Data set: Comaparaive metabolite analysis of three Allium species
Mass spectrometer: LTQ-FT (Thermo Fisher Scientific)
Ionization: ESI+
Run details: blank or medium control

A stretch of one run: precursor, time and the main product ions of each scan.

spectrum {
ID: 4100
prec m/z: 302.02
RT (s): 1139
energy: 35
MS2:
260.78 <100> 278.67 <26>
}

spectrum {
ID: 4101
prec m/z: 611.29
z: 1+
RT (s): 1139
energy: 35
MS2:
398.24 <100> 449.22 <94> 397.22 <46> 448.22 <41> 578.29 <32> 450.29 <20> 399.30 <16> 437.19 <15> 195.13 <13> 366.23 <12>
369.29 <8> 236.15 <8> 196.17 <7> 579.31 <7> 365.23 <7> 368.21 <6> 436.22 <6> 593.24 <5> 592.23 <4> 237.23 <4>
367.30 <3> 174.23 <3> 337.29 <3> 435.22 <2> 224.16 <2> 438.16 <2> 192.11 <2> 175.13 <2>
}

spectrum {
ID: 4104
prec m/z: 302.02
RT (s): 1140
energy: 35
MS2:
260.82 <100> 278.74 <24> 246.00 <2>
}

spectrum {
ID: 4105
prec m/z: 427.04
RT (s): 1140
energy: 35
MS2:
410.94 <100> 412.00 <43> 278.16 <33> 409.08 <20> 382.94 <13> 410.02 <13> 396.04 <11> 395.08 <10> 426.95 <10> 352.13 <7>
381.21 <7> 351.27 <6> 366.17 <5> 279.28 <5> 310.28 <5> 398.93 <5> 385.82 <5> 353.99 <5> 380.31 <4> 408.44 <4>
338.12 <4> 385.03 <4> 367.13 <4> 391.82 <4> 295.77 <4> 400.00 <3> 204.01 <3> 338.97 <3>
}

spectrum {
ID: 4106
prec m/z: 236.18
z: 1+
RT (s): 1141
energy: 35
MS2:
166.05 <100> 86.14 <48> 87.14 <31> 151.19 <8> 221.19 <4>
}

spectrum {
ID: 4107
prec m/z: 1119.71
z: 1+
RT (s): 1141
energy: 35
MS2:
907.26 <100> 1083.98 <99> 1105.10 <51>
}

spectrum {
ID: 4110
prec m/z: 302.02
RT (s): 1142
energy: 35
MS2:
260.82 <100> 278.68 <24> 246.00 <2>
}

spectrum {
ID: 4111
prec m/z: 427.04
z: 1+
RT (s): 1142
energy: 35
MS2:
410.96 <100> 412.07 <23> 278.10 <22> 409.99 <9> 366.06 <8> 383.01 <7> 409.15 <6> 279.10 <6> 396.06 <4> 394.94 <4>
385.45 <4> 380.41 <4> 323.15 <3> 412.94 <3> 341.00 <3> 204.02 <3> 386.17 <3> 349.30 <3> 408.16 <3> 131.20 <3>
309.63 <2> 354.12 <2> 381.09 <2> 265.96 <2> 333.95 <2>
}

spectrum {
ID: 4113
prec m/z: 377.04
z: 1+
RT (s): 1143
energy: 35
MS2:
309.06 <100> 308.09 <38> 360.95 <3>
}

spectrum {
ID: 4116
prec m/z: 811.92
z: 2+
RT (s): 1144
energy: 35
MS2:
737.07 <100> 680.32 <42> 788.53 <24> 736.45 <18> 1165.55 <15> 681.09 <13> 722.87 <12> 793.65 <11> 666.38 <9> 1164.67 <9>
738.02 <7> 1166.52 <7> 1222.63 <7> 802.16 <7> 1066.51 <6> 794.51 <4> 995.52 <4> 1065.45 <4> 727.83 <4> 723.69 <4>
667.12 <3> 1223.63 <3> 1221.64 <3> 728.51 <3> 1067.55 <2> 308.16 <2> 789.47 <2>
}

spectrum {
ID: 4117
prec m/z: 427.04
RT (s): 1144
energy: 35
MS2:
411.01 <100> 411.96 <33> 278.12 <23> 410.35 <19> 382.91 <14> 409.18 <8> 413.20 <7> 279.17 <6> 380.03 <6> 366.18 <5>
398.98 <5> 380.99 <5> 307.03 <4> 384.93 <4> 396.04 <4> 395.14 <4> 307.80 <3> 354.05 <3> 426.91 <3> 310.97 <3>
383.94 <2> 354.91 <2> 339.11 <2> 341.73 <2> 367.05 <2>
}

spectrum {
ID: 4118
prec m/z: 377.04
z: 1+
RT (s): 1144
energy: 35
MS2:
309.03 <100> 308.08 <46> 360.83 <3>
}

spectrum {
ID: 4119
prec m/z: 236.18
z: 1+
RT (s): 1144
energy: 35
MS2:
166.06 <100> 86.14 <64> 87.22 <35> 151.16 <8> 221.05 <3>
}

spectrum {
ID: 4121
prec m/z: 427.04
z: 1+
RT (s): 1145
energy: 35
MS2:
410.98 <100> 278.16 <28> 411.90 <25> 409.16 <11> 382.97 <5> 322.86 <5> 352.84 <4> 395.02 <4> 279.25 <4> 395.99 <4>
386.08 <4> 382.18 <4> 310.42 <3> 419.88 <3> 353.85 <3> 380.77 <3> 408.05 <3> 406.51 <3> 368.74 <3> 385.04 <3>
367.88 <3> 355.03 <3> 265.90 <3> 398.77 <2> 366.20 <2> 392.02 <2> 339.10 <2> 333.38 <2>
}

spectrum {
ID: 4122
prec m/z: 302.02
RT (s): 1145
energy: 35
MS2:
260.83 <100> 278.75 <23> 245.98 <2>
}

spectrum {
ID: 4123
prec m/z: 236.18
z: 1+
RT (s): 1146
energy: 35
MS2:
166.12 <100> 86.13 <54> 87.13 <33> 151.10 <9> 221.20 <3>
}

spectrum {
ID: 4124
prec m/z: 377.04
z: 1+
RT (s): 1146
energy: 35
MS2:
309.01 <100> 308.01 <29>
}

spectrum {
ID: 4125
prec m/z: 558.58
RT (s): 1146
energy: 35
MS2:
471.69 <100> 462.31 <68> 503.30 <16> 543.90 <15> 546.53 <13> 547.19 <9> 465.96 <8> 463.09 <7> 456.66 <5> 465.35 <4>
510.05 <4> 528.78 <4> 456.06 <4> 509.42 <4> 504.12 <3> 537.87 <3> 497.05 <3> 497.80 <3> 542.84 <3> 537.15 <2>
}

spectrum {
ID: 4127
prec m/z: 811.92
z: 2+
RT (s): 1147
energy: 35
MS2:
736.83 <100> 680.42 <63> 737.61 <36> 1165.51 <19> 788.33 <18> 722.87 <13> 666.25 <11> 793.61 <10> 789.12 <9> 802.20 <8>
1164.49 <8> 1066.49 <7> 1222.67 <7> 723.61 <6> 681.43 <6> 728.15 <5> 1166.57 <5> 667.00 <5> 1065.49 <5> 794.52 <4>
995.54 <4> 1223.63 <3> 1221.77 <3> 1067.48 <3> 308.20 <2> 439.10 <2>
}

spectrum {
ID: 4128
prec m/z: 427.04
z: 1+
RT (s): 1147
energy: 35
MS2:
411.03 <100> 411.96 <30> 278.06 <22> 383.06 <15> 396.24 <10> 395.15 <8> 410.09 <8> 279.18 <8> 307.89 <6> 385.97 <6>
426.89 <6> 341.15 <6> 380.19 <5> 367.19 <4> 382.42 <4> 350.93 <4> 204.04 <3> 381.00 <3> 408.96 <3> 339.25 <3>
397.35 <3> 394.22 <3> 256.47 <2> 385.17 <2> 398.84 <2>
}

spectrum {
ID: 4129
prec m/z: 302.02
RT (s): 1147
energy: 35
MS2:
260.81 <100> 278.79 <21> 278.16 <3> 245.90 <2>
}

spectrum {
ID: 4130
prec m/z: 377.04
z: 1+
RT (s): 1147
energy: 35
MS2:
309.04 <100> 307.99 <33> 361.00 <3>
}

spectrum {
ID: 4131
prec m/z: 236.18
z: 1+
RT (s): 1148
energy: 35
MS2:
166.06 <100> 86.13 <63> 87.12 <33> 151.09 <8> 221.22 <4>
}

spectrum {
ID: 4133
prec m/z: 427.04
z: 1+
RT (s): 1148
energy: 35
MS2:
410.93 <100> 412.03 <35> 278.13 <14> 396.19 <6> 353.94 <6> 409.07 <6> 380.61 <5> 385.11 <4> 382.82 <4> 394.97 <4>
412.94 <3> 339.01 <2> 384.16 <2> 279.10 <2> 366.44 <2> 398.99 <2> 308.09 <2>
}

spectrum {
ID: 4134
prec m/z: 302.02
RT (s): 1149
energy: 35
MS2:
260.85 <100> 278.69 <27> 246.02 <3>
}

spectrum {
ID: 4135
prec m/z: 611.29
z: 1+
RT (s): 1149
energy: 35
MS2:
449.21 <100> 398.22 <100> 397.25 <45> 448.22 <42> 578.20 <34> 450.18 <19> 399.20 <18> 195.07 <13> 437.20 <12> 366.23 <11>
369.23 <8> 436.23 <7> 579.42 <7> 196.07 <7> 368.27 <6> 236.10 <5> 365.25 <4> 237.19 <4> 593.33 <4> 367.20 <3>
435.23 <3> 174.19 <3> 592.31 <3> 225.25 <2>
}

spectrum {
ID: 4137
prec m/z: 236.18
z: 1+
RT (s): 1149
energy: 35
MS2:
166.09 <100> 86.15 <64> 87.21 <35> 151.11 <10> 221.13 <3>
}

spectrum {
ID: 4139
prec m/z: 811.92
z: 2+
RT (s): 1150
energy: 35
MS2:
737.03 <100> 680.33 <45> 788.54 <22> 681.08 <16> 1165.53 <16> 736.35 <15> 666.42 <15> 802.13 <10> 737.97 <10> 793.66 <8>
722.80 <8> 1164.54 <7> 1066.44 <6> 1166.57 <6> 1222.62 <6> 723.55 <5> 728.11 <4> 1065.49 <4> 794.63 <3> 995.45 <3>
789.56 <2> 308.12 <2> 1221.50 <2> 1067.55 <2>
}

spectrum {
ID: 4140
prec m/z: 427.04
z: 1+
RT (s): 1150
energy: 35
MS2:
410.92 <100> 278.15 <44> 412.05 <42> 382.96 <18> 409.19 <15> 396.07 <11> 308.06 <11> 279.20 <9> 352.18 <9> 381.09 <8>
354.13 <7> 380.09 <7> 368.00 <6> 395.00 <6> 418.43 <5> 311.10 <5> 397.16 <5> 385.93 <5> 323.04 <5> 338.25 <4>
383.66 <4> 305.08 <4> 398.09 <4> 391.04 <4> 382.07 <4> 365.07 <4> 353.00 <3> 307.06 <3>
}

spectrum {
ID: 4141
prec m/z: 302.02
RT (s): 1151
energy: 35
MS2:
260.79 <100> 278.89 <21> 278.16 <5>
}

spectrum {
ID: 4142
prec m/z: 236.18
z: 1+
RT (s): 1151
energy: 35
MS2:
166.20 <100> 86.16 <54> 87.23 <31> 151.15 <7> 221.11 <4>
}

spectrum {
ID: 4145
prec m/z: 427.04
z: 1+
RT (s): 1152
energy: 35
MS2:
411.00 <100> 278.03 <38> 411.89 <36> 410.32 <19> 382.89 <16> 408.36 <9> 380.30 <9> 395.16 <9> 409.17 <8> 279.27 <8>
380.98 <7> 397.13 <5> 386.06 <5> 367.12 <4> 352.14 <3> 395.95 <3> 351.07 <3> 365.98 <3> 204.00 <3> 384.07 <3>
339.07 <3> 261.07 <3> 392.28 <3> 259.05 <3> 323.01 <2> 353.05 <2> 412.82 <2> 355.07 <2>
}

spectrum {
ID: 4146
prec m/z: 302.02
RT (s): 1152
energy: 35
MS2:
260.78 <100> 278.70 <25>
}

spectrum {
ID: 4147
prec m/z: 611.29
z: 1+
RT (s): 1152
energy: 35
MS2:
449.20 <100> 398.23 <93> 397.21 <43> 448.17 <42> 578.28 <32> 450.24 <19> 399.25 <15> 195.16 <12> 366.27 <11> 437.17 <11>
369.20 <8> 436.21 <8> 579.34 <7> 236.21 <7> 368.23 <6> 196.16 <6> 365.32 <5> 593.23 <4> 592.25 <4> 237.27 <4>
438.25 <3> 367.27 <3> 435.18 <3> 224.19 <2> 174.24 <2> 192.12 <2>
}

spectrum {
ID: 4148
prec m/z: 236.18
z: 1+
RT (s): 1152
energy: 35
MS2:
166.18 <100> 86.12 <60> 87.19 <31> 151.04 <9> 221.14 <3>
}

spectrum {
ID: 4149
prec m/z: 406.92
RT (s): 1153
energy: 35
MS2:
365.92 <100> 383.49 <27> 389.00 <3> 388.01 <2> 362.79 <2> 391.09 <2>
}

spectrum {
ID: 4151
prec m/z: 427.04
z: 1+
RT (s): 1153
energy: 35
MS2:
410.97 <100> 411.92 <34> 278.06 <34> 380.73 <16> 409.17 <15> 383.02 <13> 396.28 <8> 397.29 <8> 365.82 <8> 394.90 <7>
279.10 <7> 398.48 <6> 366.53 <5> 363.01 <4> 204.07 <4> 417.48 <4> 354.94 <4> 381.44 <3> 407.76 <3> 385.31 <3>
354.10 <3> 339.81 <3> 351.16 <2> 352.02 <2> 338.22 <2> 405.27 <2> 269.13 <2> 415.72 <2>
}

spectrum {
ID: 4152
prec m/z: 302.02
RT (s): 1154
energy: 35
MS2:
260.83 <100> 278.66 <26> 245.96 <3>
}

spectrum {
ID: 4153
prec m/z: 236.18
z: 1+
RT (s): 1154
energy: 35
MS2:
166.08 <100> 86.10 <61> 87.20 <35> 151.13 <10> 221.10 <4>
}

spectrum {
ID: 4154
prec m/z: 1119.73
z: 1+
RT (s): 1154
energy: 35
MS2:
827.18 <100> 1091.62 <43> 762.47 <29>
}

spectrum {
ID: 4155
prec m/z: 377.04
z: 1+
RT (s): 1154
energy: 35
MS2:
308.91 <100> 307.93 <30> 360.82 <2>
}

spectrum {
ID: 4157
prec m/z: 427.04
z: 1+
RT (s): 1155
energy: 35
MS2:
411.03 <100> 412.00 <41> 278.08 <18> 410.16 <12> 381.11 <10> 408.73 <8> 395.95 <8> 395.08 <5> 380.14 <4> 385.59 <4>
351.05 <4> 413.19 <4> 355.07 <3> 260.06 <3> 367.30 <3> 384.08 <3> 368.93 <2> 278.86 <2> 383.03 <2> 371.13 <2>
}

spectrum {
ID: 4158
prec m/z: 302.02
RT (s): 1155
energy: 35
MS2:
260.78 <100> 278.70 <28> 246.00 <2>
}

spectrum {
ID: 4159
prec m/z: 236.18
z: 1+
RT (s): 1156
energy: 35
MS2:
166.13 <100> 86.11 <61> 87.11 <33> 151.16 <8> 221.08 <4>
}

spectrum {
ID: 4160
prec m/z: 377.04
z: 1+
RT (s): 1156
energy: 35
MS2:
309.03 <100> 307.97 <30> 360.98 <3>
}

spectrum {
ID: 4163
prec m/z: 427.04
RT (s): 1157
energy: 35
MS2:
411.02 <100> 412.07 <42> 278.14 <31> 410.34 <18> 408.94 <12> 396.12 <11> 366.10 <8> 427.03 <6> 407.57 <6> 381.06 <6>
395.09 <5> 279.21 <5> 380.21 <5> 386.10 <5> 248.92 <4> 337.91 <4> 385.32 <4> 354.10 <4> 398.89 <4> 382.87 <4>
321.92 <3> 367.23 <3> 416.84 <3> 300.76 <3> 308.11 <3> 350.94 <2> 352.07 <2> 397.99 <2>
}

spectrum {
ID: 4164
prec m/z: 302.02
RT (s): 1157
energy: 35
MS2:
260.76 <100> 278.69 <24> 246.05 <2>
}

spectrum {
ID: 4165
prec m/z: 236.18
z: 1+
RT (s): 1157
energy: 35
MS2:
166.06 <100> 86.13 <53> 87.22 <33> 151.14 <9> 221.16 <4>
}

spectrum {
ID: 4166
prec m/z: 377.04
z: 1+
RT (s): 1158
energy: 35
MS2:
308.97 <100> 308.08 <40> 361.05 <2>
}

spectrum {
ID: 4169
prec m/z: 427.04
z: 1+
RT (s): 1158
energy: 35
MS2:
411.02 <100> 411.93 <43> 278.04 <24> 410.37 <13> 382.96 <10> 408.95 <9> 380.35 <8> 396.22 <6> 341.00 <5> 366.95 <5>
366.08 <5> 394.86 <5> 381.08 <4> 351.08 <4> 412.92 <3> 355.02 <3> 339.03 <3> 415.14 <3> 408.02 <3> 261.07 <3>
335.01 <3> 307.96 <3> 354.15 <3> 427.16 <3> 338.11 <2> 308.93 <2> 385.11 <2> 403.24 <2>
}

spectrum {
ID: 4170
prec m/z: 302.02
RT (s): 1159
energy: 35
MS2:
260.78 <100> 278.66 <24> 246.06 <2>
}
